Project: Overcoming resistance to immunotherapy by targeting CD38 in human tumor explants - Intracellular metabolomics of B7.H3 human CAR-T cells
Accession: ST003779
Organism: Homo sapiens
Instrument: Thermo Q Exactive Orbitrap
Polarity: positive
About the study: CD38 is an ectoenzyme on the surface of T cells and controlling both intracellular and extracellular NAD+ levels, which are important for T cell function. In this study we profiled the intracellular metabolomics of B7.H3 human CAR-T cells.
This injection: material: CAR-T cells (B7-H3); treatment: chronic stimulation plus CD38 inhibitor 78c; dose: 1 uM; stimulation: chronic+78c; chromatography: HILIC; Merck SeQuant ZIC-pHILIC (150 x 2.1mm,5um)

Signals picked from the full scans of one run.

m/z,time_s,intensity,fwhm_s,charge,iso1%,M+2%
121.069,314,4.4e5,36,-,-,-
131.082,314,4.1e5,6,-,-,-
138.055,314,3.6e5,28,-,-,-
414.122,314,3.4e5,8,-,-,-
153.114,314,2.9e5,9,-,-,-
124.051,314,2.8e5,10,-,-,-
172.072,314,2.7e5,20,-,-,-
200.055,314,2.6e5,44,-,-,-
413.126,314,2.3e5,8,-,-,-
252.109,314,2.1e5,23,-,-,-
291.119,315,2.1e6,20,-,-,-
102.055,315,2.0e6,41,-,-,-
123.081,315,1.2e6,15,-,-,-
247.093,315,1.1e6,21,-,-,-
176.092,315,9.1e5,28,-,-,-
262.165,315,9.0e5,22,-,-,-
248.094,315,6.7e5,14,-,-,-
210.115,315,6.5e5,10,-,-,-
282.119,315,5.5e5,28,-,-,-
175.002,315,3.6e5,14,-,-,-
309.152,315,3.2e5,8,-,-,-
241.082,315,2.3e5,59,-,-,-
273.126,316,1.4e6,10,1,16,-
138.043,316,4.8e5,15,-,-,-
302.104,316,2.5e5,10,-,-,-
224.053,318,4.2e5,17,-,-,-
142.050,320,2.1e6,19,-,-,-
174.090,320,1.0e6,14,-,-,-
251.070,320,5.2e5,15,-,-,-
108.068,320,5.0e5,15,-,-,-
272.130,320,3.6e5,12,-,-,-
116.082,320,2.9e5,19,-,-,-
124.040,321,5.9e5,21,-,-,-
302.135,321,3.3e5,22,-,-,-
138.055,321,2.8e5,9,-,-,-
272.075,321,2.8e5,17,-,-,-
308.118,322,6.0e5,37,-,-,-
266.105,322,4.4e5,9,-,-,-
148.067,322,3.0e5,35,-,-,-
370.078,322,2.9e5,6,-,-,-
111.056,323,1.8e6,23,-,-,-
268.141,323,5.5e5,14,-,-,-
275.158,323,2.7e5,12,-,-,-
173.085,325,9.7e5,14,-,-,-
322.094,325,4.6e5,9,-,-,-
329.116,325,4.3e5,12,-,-,-
139.113,325,2.5e5,17,-,-,-
304.084,326,5.7e5,12,-,-,-
199.089,326,3.0e5,14,-,-,-
86.060,327,1.3e6,34,-,-,-
230.066,327,3.8e5,34,-,-,-
209.093,327,3.8e5,19,-,-,-
174.057,327,3.4e5,48,-,-,-
354.104,327,2.4e5,49,-,-,-
145.097,328,2.2e6,5,-,-,-
149.083,328,2.1e6,5,-,-,-
114.066,328,2.1e6,5,-,-,-
125.082,328,2.0e6,5,-,-,-
138.103,328,1.9e6,5,-,-,-
220.120,328,1.9e6,6,-,-,-
141.077,328,1.9e6,6,-,-,-
111.092,328,1.8e6,6,-,-,-
165.114,328,1.8e6,5,-,-,-
138.067,328,1.8e6,5,-,-,-
142.098,328,1.8e6,6,-,-,-
150.103,328,1.7e6,6,-,-,-
85.076,328,1.7e6,6,-,-,-
209.104,328,1.7e6,5,-,-,-
184.108,328,1.6e6,5,-,-,-
207.125,328,1.6e6,5,-,-,-
206.104,328,1.6e6,6,-,-,-
153.077,328,1.5e6,5,-,-,-
194.104,328,1.5e6,6,-,-,-
144.113,328,1.5e6,5,-,-,-
123.067,328,1.5e6,5,-,-,-
165.077,328,1.5e6,5,-,-,-
175.099,328,1.5e6,9,-,-,-
191.093,328,1.4e6,5,-,-,-
177.114,328,1.4e6,5,-,-,-
202.109,328,1.4e6,5,-,-,-
99.055,328,1.4e6,5,-,-,-
168.077,328,1.3e6,5,-,-,-
178.109,328,1.3e6,8,-,-,-
89.071,328,1.3e6,5,-,-,-
232.119,328,1.3e6,5,-,-,-
195.088,328,1.3e6,5,-,-,-
87.055,328,1.3e6,5,-,-,-
205.109,328,1.3e6,6,-,-,-
148.087,328,1.2e6,5,-,-,-
182.093,328,1.2e6,5,-,-,-
217.120,328,1.2e6,8,-,-,-
183.088,328,1.2e6,9,-,-,-
164.093,328,1.2e6,5,-,-,-
164.082,328,1.1e6,5,-,-,-
139.087,328,1.0e6,5,-,-,-
195.124,328,9.9e5,6,-,-,-
109.076,328,9.8e5,5,-,-,-
196.109,328,9.7e5,5,-,-,-
218.104,328,9.6e5,5,-,-,-
234.135,328,9.6e5,6,-,-,-
188.093,328,8.3e5,5,-,-,-
234.098,328,8.2e5,41,-,-,-
180.113,328,8.1e5,7,-,-,-
189.114,328,7.9e5,6,-,-,-
134.072,328,7.9e5,5,-,-,-
178.098,328,7.8e5,5,-,-,-
233.115,328,7.8e5,8,-,-,-
216.124,328,7.5e5,5,-,-,-
192.088,328,7.3e5,6,-,-,-
100.051,328,7.2e5,9,-,-,-
222.099,328,7.1e5,8,-,-,-
246.135,328,7.0e5,7,-,-,-
117.102,328,7.0e5,7,-,-,-
189.087,328,6.7e5,57,-,-,-
150.065,328,6.5e5,15,-,-,-
147.077,328,6.3e5,8,-,-,-
177.077,328,6.0e5,8,-,-,-
180.077,328,5.8e5,3,-,-,-
217.082,328,5.8e5,6,-,-,-
210.088,328,5.7e5,7,-,-,-
219.099,328,5.7e5,6,-,-,-
115.123,328,5.6e5,54,-,-,-
200.103,328,5.6e5,5,-,-,-
125.108,328,5.5e5,5,-,-,-
244.119,328,5.5e5,10,-,-,-
208.109,328,5.4e5,5,-,-,-
135.067,328,5.4e5,5,-,-,-
157.098,328,5.3e5,5,-,-,-
194.093,328,5.2e5,24,-,-,-
139.062,328,5.2e5,7,-,-,-
272.125,328,4.9e5,3,-,-,-
115.051,328,4.9e5,9,-,-,-
221.115,328,4.8e5,7,-,-,-
170.129,328,4.3e5,6,-,-,-
230.140,328,4.3e5,5,-,-,-
114.055,328,4.3e5,28,-,-,-
187.098,328,4.2e5,5,-,-,-
186.124,328,4.2e5,6,-,-,-
132.107,328,4.1e5,17,-,-,-
190.098,328,4.0e5,9,-,-,-
241.120,328,3.9e5,6,-,-,-
264.108,328,3.8e5,23,-,-,-
100.039,328,3.4e5,9,-,-,-
228.124,328,3.3e5,14,-,-,-
284.125,328,3.2e5,43,-,-,-
258.109,328,3.0e5,9,-,-,-
245.150,328,3.0e5,12,-,-,-
224.103,328,2.9e5,43,-,-,-
370.234,329,5.6e5,19,-,-,-
132.097,329,3.7e5,9,-,-,-
321.082,329,3.6e5,30,-,-,-
420.151,330,7.0e5,20,-,-,-
427.168,330,5.6e5,17,-,-,-
141.124,332,2.3e5,17,-,-,-
173.129,333,4.5e5,20,-,-,-
180.146,333,4.2e5,16,-,-,-
198.113,333,3.8e5,65,-,-,-
91.107,333,3.8e5,16,-,-,-
168.069,334,6.2e5,54,-,-,-
153.066,335,1.8e6,27,-,-,-
159.077,335,6.5e5,22,-,-,-
200.165,335,5.0e5,20,-,-,-
139.125,335,3.3e5,14,-,-,-
207.182,335,3.0e5,14,-,-,-
205.182,335,2.6e5,14,-,-,-
377.251,336,3.8e5,19,-,-,-
324.093,336,2.8e5,31,-,-,-
263.124,337,6.6e5,24,-,-,-
343.114,337,5.1e5,36,-,-,-
227.087,339,5.1e5,14,-,-,-
307.114,342,6.4e5,19,-,-,-
277.066,343,2.1e5,21,-,-,-
162.113,344,1.2e6,21,-,-,-
163.072,344,1.1e6,16,-,-,-
285.109,344,9.5e5,21,1,14,-
286.140,344,5.2e5,22,-,-,-
85.028,344,4.5e5,17,-,-,-
205.121,344,3.2e5,13,-,-,-
164.056,344,2.3e5,14,-,-,-
259.093,345,7.8e5,28,-,-,-
275.124,345,6.3e5,19,-,-,-
178.072,345,3.8e5,48,-,-,-
145.061,345,3.4e5,19,-,-,-
281.135,347,7.3e5,44,-,-,-
204.116,347,5.0e5,13,-,-,-
328.114,347,2.3e5,68,-,-,-
217.119,348,9.8e5,15,1,14,-
296.124,348,6.9e5,27,-,-,-
234.918,348,2.8e5,35,-,-,-
205.121,349,2.4e5,8,-,-,-
130.050,350,1.5e6,27,-,-,-
112.051,350,1.2e6,16,-,-,-
212.104,350,3.7e5,21,-,-,-
261.072,350,2.5e5,47,-,-,-
301.249,350,2.5e5,14,-,-,-
314.135,351,7.9e5,22,-,-,-
116.071,351,6.0e5,22,-,-,-
130.087,351,5.2e5,16,-,-,-
145.050,351,5.2e5,22,-,-,-
122.072,352,2.1e6,5,-,-,-
